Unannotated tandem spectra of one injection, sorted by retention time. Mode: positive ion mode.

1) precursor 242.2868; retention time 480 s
	242.288|100%
	129.050|23%
	113.019|20%
	145.047|20%
	133.074|12%
	81.035|10%
	202.106|10%
	214.057|10%
	137.063|10%
	227.090|6%
	147.067|5%

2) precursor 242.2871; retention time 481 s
	242.287|100%
	79.058|21%
	129.055|17%
	111.041|15%
	112.045|13%
	134.074|12%
	184.087|11%
	131.032|11%
	95.020|8%
	151.121|6%
	133.131|4%

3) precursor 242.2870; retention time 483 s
	242.289|100%
	129.047|24%
	168.052|12%
	143.059|9%
	94.031|9%
	95.084|9%
	79.058|8%
	226.219|8%
	134.094|8%
	83.091|7%
	113.022|7%
	108.054|3%

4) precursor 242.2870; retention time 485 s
	242.286|100%
	79.057|17%
	167.071|11%
	158.103|9%
	91.051|9%
	129.051|9%
	85.105|8%
	200.094|8%
	81.073|8%
	148.089|7%
	189.127|3%

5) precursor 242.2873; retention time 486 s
	242.286|100%
	129.049|15%
	201.142|11%
	205.132|11%
	223.168|11%
	127.036|11%
	85.100|9%
	168.060|8%
	200.094|7%
	113.020|6%
	161.074|6%
	200.142|6%
	212.089|5%

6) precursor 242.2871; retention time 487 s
	242.285|100%
	129.049|25%
	113.019|19%
	145.042|10%
	95.010|9%
	169.091|9%
	116.062|9%
	141.044|9%
	111.042|8%
	131.033|8%
	172.110|5%

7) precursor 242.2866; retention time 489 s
	242.287|100%
	151.098|11%
	145.052|11%
	113.023|9%
	123.042|9%
	79.994|8%
	143.073|8%
	91.055|7%
	215.125|7%
	93.056|4%

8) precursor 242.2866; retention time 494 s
	242.287|100%
	79.058|11%
	83.093|9%
	226.079|7%
	175.121|6%
	200.108|5%
	114.020|4%

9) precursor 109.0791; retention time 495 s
	109.080|100%
	93.055|14%
	83.062|5%

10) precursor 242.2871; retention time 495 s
	242.285|100%
	175.099|10%
	226.143|10%
	121.077|9%
	131.037|8%
	129.029|7%
	111.034|6%
	198.104|6%
	172.089|6%
	145.043|5%
	201.145|4%

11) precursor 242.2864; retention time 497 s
	242.289|100%
	129.050|14%
	122.085|11%
	147.023|10%
	168.064|9%

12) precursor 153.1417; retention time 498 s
	153.142|100%
	110.076|14%
	125.111|11%
	96.084|8%
	94.053|6%
	98.089|6%
	92.053|5%
	123.094|4%
	124.089|3%
	83.062|3%
	138.116|3%

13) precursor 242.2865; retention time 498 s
	242.288|100%
	131.049|7%
	198.094|7%
	134.100|6%
	115.018|6%
	145.047|6%
	123.078|5%
	134.073|5%
	129.050|5%
	163.101|5%

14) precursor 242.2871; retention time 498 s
	242.288|100%
	133.028|22%
	95.020|12%
	196.093|11%
	95.007|11%
	129.049|10%
	169.107|10%
	225.134|10%
	110.069|9%
	145.049|9%
	75.027|7%
	200.099|6%
	197.109|5%

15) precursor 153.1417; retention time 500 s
	153.141|100%
	79.058|11%
	125.115|10%
	96.083|8%
	109.085|4%
	137.086|3%
	80.052|2%

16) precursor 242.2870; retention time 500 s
	242.286|100%
	129.050|29%
	113.020|27%
	186.121|12%
	145.107|12%
	130.041|11%
	114.061|9%
	95.004|8%
	82.068|7%
	223.175|7%
	174.101|7%
	145.044|6%
	224.179|5%

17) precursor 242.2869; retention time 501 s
	242.287|100%
	113.025|12%
	187.118|12%
	85.103|11%
	160.104|9%
	188.126|8%
	207.133|8%
	134.062|8%
	216.153|4%

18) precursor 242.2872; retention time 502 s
	242.288|100%
	129.051|20%
	123.086|11%
	131.045|8%
	135.120|8%
	135.079|8%
	183.074|8%
	225.148|8%
	198.111|8%
	225.081|8%
	186.092|7%
	172.087|6%
	201.117|6%
	129.101|4%
	102.040|4%
	174.105|3%

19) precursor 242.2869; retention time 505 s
	242.288|100%
	130.056|14%
	227.100|13%
	197.106|13%
	95.090|12%
	114.023|12%
	129.052|11%
	85.104|11%
	131.034|11%
	212.081|11%
	122.082|9%
	113.021|8%
	145.049|8%
	207.127|7%
	187.101|7%

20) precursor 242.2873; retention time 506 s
	242.287|100%
	85.103|16%
	174.065|13%
	157.065|13%
	97.107|9%
	201.074|9%
	91.041|9%
	147.024|9%
	223.165|9%
	174.117|8%
	128.843|8%
	225.143|8%
	160.087|6%
	129.051|6%
	135.102|6%
	131.030|5%
	147.092|5%

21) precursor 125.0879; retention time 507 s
	125.089|100%
	83.065|77%
	84.068|18%
	84.052|9%
	97.103|8%
	92.039|7%
	79.057|7%
	97.038|6%

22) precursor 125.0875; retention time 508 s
	83.064|100%
	125.089|52%
	84.058|28%
	85.052|14%
	107.071|13%
	82.067|12%
	108.068|4%

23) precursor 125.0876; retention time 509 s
	83.064|100%
	84.061|13%
	84.048|10%
	107.061|8%
	110.060|5%
	97.045|3%
	84.082|3%

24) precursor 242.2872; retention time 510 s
	242.286|100%
	129.052|60%
	160.064|13%
	113.021|10%
	127.035|10%
	199.104|10%
	136.089|10%
	86.104|9%
	133.089|9%
	213.162|8%
	173.082|6%
	208.940|6%

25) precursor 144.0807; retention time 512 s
	121.970|100%
	85.042|31%
	101.060|12%
	86.406|5%

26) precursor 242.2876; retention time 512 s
	242.289|100%
	145.046|15%
	129.049|13%
	212.147|6%
	173.111|6%
	108.085|6%
	144.080|5%
	86.108|5%
	102.039|5%
	133.103|5%
	223.101|5%
	186.075|4%
	228.137|4%
	107.084|3%
	158.107|3%
	223.168|3%
	185.094|3%

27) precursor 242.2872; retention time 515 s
	242.287|100%
	113.025|16%
	173.116|11%
	223.178|11%
	168.056|8%
	93.047|8%
	129.050|8%
	147.035|8%
	84.093|7%
	185.121|7%
	131.025|6%
	160.064|6%
	117.074|5%
	215.108|4%

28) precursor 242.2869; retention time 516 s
	242.289|100%
	92.017|9%
	159.092|9%
	111.043|8%
	129.051|7%
	170.110|7%
	83.057|7%
	147.088|7%
	135.094|6%
	144.084|6%
	145.040|5%
	189.090|4%
	165.041|4%
	130.051|3%

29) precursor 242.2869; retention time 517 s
	242.287|100%
	129.050|23%
	145.046|13%
	113.020|12%
	85.106|9%
	137.088|7%
	139.122|6%
	131.026|5%
	81.061|5%
	224.171|5%
	240.026|3%

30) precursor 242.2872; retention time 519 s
	242.288|100%
	183.099|13%
	129.050|9%
	123.080|7%
	199.142|7%
	84.082|7%
	85.101|6%
	113.016|6%
	95.010|6%
	117.022|6%
	84.029|6%
	131.027|6%
	159.073|6%
	115.132|5%
	119.064|5%
	201.110|5%
	100.115|5%
	174.083|5%

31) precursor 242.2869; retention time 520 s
	242.288|100%
	145.043|10%
	129.052|9%
	224.174|9%
	202.180|8%
	145.084|8%
	224.118|6%
	223.164|6%
	97.065|5%
	119.073|5%
	155.085|5%
	172.106|5%
	116.064|5%
	213.118|5%
	240.775|4%
	85.083|3%
	201.113|3%

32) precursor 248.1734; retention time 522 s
	124.090|100%
	148.090|26%
	83.064|19%
	125.093|17%
	107.061|7%
	165.119|7%
	133.072|6%
	119.062|5%
	136.070|5%
	145.074|5%
	166.097|5%
	149.088|4%
	110.084|4%
	178.096|4%
	123.098|3%
	214.156|2%

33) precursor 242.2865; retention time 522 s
	242.287|100%
	200.085|21%
	226.113|15%
	97.079|11%
	98.062|11%
	144.093|10%
	158.079|9%
	224.170|9%
	139.091|8%
	129.049|8%
	125.074|7%
	119.068|6%
	200.126|4%

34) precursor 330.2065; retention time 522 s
	124.089|100%
	165.121|69%
	83.064|41%
	207.128|24%
	147.112|23%
	310.321|18%
	105.044|17%
	91.058|17%
	328.277|16%
	200.123|15%
	81.072|14%
	190.133|14%
	164.076|14%
	160.065|13%
	84.047|13%
	87.046|13%
	126.028|13%
	206.140|13%

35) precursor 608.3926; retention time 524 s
	184.076|100%
	86.100|35%
	125.004|28%
	98.988|7%
	185.077|5%
	104.108|5%
	87.101|3%

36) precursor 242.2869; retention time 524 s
	242.286|100%
	85.105|10%
	145.044|5%
	131.043|4%
	127.035|4%
	187.124|4%
	131.030|4%
	173.105|4%
	129.046|3%

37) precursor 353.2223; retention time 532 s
	148.088|100%
	230.146|93%
	124.091|62%
	149.094|26%
	125.003|22%
	353.221|17%
	102.973|16%
	107.067|16%
	231.147|15%
	257.068|15%
	155.060|14%
	272.998|13%
	81.049|13%
	83.062|13%
	104.111|12%
	119.976|12%
	150.100|12%
	173.124|12%

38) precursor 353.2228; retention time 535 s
	148.090|100%
	230.142|48%
	254.144|21%
	258.004|17%
	256.023|16%
	184.076|16%
	86.099|14%
	143.961|13%
	125.005|13%
	202.036|11%
	231.131|11%
	329.856|11%
	216.965|10%
	80.055|10%
	177.925|10%
	81.070|9%
	205.072|9%
	235.926|9%

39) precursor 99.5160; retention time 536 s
	97.013|100%
	88.008|11%
	98.002|8%
	80.978|7%
	92.948|6%
	74.941|5%

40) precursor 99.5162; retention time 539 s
	97.013|100%
	88.010|23%
	98.012|8%
	97.035|7%
	74.942|7%
	92.948|7%

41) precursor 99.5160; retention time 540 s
	97.012|100%
	88.006|25%
	98.011|16%
	89.954|12%
	92.954|10%

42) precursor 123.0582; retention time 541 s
	123.060|100%
	80.053|81%
	98.953|19%
	101.950|10%
	107.067|10%
	105.038|9%
	83.066|5%

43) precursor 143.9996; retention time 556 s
	84.962|100%
	100.970|14%
	119.956|14%
	84.019|13%
	134.015|12%
	110.962|11%
	118.962|10%
	123.892|9%
	78.054|9%
	131.964|9%
	115.966|8%
	121.972|8%
	138.994|8%
	117.984|5%

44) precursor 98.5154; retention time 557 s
	90.950|100%
	87.007|98%
	96.015|76%
	97.010|39%
	84.005|25%

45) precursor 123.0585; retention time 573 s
	123.058|100%
	80.053|66%
	78.038|14%
	106.033|3%
	96.046|3%
	108.958|3%
	79.057|2%
	117.958|2%
	111.037|2%
	105.047|2%
	98.945|2%

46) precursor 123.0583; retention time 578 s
	123.057|100%
	80.053|52%
	96.051|10%
	78.038|7%
	81.055|5%
	94.069|5%
	106.035|4%
	79.041|3%
	97.011|3%
	79.000|2%

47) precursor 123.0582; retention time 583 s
	123.059|100%
	78.038|23%
	80.053|20%
	96.046|15%
	108.962|2%

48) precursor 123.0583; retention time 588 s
	123.058|100%
	80.053|57%
	106.029|11%
	96.049|9%
	78.034|3%
	81.055|2%
	97.052|2%

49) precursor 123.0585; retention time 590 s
	123.059|100%
	80.053|54%
	96.049|21%
	78.038|3%
	106.028|3%
	107.051|2%
	95.063|2%

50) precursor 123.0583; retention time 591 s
	123.059|100%
	80.053|52%
	96.047|29%
	106.028|5%
	78.036|4%

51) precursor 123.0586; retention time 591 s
	123.059|100%
	80.053|57%
	96.048|10%
	78.036|10%

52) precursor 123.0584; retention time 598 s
	123.059|100%
	80.052|56%
	96.049|16%
	106.037|5%
	95.070|5%
	78.036|4%
	81.056|4%
	80.090|3%

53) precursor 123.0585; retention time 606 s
	123.058|100%
	80.053|90%
	96.046|21%
	78.037|7%
	107.052|4%
	97.010|4%
	81.059|4%

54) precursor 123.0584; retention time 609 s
	123.058|100%
	80.053|57%
	78.040|13%
	99.007|4%

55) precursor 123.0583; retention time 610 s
	123.060|100%
	80.052|88%
	78.036|13%
	96.050|11%
	95.066|7%

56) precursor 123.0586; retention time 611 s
	123.058|100%
	80.053|62%
	78.036|13%
	96.052|6%

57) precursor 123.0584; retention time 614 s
	123.058|100%
	80.053|31%
	96.047|17%
	78.040|9%

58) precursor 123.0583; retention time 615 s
	80.053|100%
	123.060|51%
	78.038|14%
	96.045|8%
	106.030|8%
	81.057|6%
	99.009|4%
	107.034|4%

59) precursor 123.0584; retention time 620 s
	123.058|100%
	80.053|94%
	96.046|29%
	78.036|15%
	105.036|6%
	97.049|5%
	79.001|5%
	98.997|3%

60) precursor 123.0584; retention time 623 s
	123.058|100%
	80.053|81%
	96.046|16%
	80.032|4%
	105.051|4%

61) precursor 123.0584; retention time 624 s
	123.058|100%
	80.053|72%
	96.049|25%
	78.037|7%
	82.057|2%
	83.064|2%
	105.075|2%
	105.050|2%

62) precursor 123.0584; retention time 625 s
	123.058|100%
	80.053|47%
	78.037|14%
	96.046|9%

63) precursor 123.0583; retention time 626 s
	123.060|100%
	80.053|43%
	96.047|36%
	78.035|3%

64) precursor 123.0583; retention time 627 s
	123.058|100%
	80.053|70%
	96.049|20%
	106.032|7%
	78.037|5%
	99.007|3%
	82.077|3%
	96.031|3%
	74.978|2%

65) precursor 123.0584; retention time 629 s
	123.059|100%
	80.052|30%
	78.038|11%
	96.053|10%
	81.057|9%

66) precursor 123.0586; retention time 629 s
	123.058|100%
	80.053|60%
	96.048|23%
	78.041|5%
	98.060|3%

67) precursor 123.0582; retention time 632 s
	123.057|100%
	80.053|75%
	96.047|18%
	78.035|8%

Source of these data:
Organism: Mus musculus
Instrument: maXis
Study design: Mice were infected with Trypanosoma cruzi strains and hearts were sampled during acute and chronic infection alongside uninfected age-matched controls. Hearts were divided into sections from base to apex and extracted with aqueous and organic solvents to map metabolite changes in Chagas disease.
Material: heart tissue
Health: uninfected control
Dataset: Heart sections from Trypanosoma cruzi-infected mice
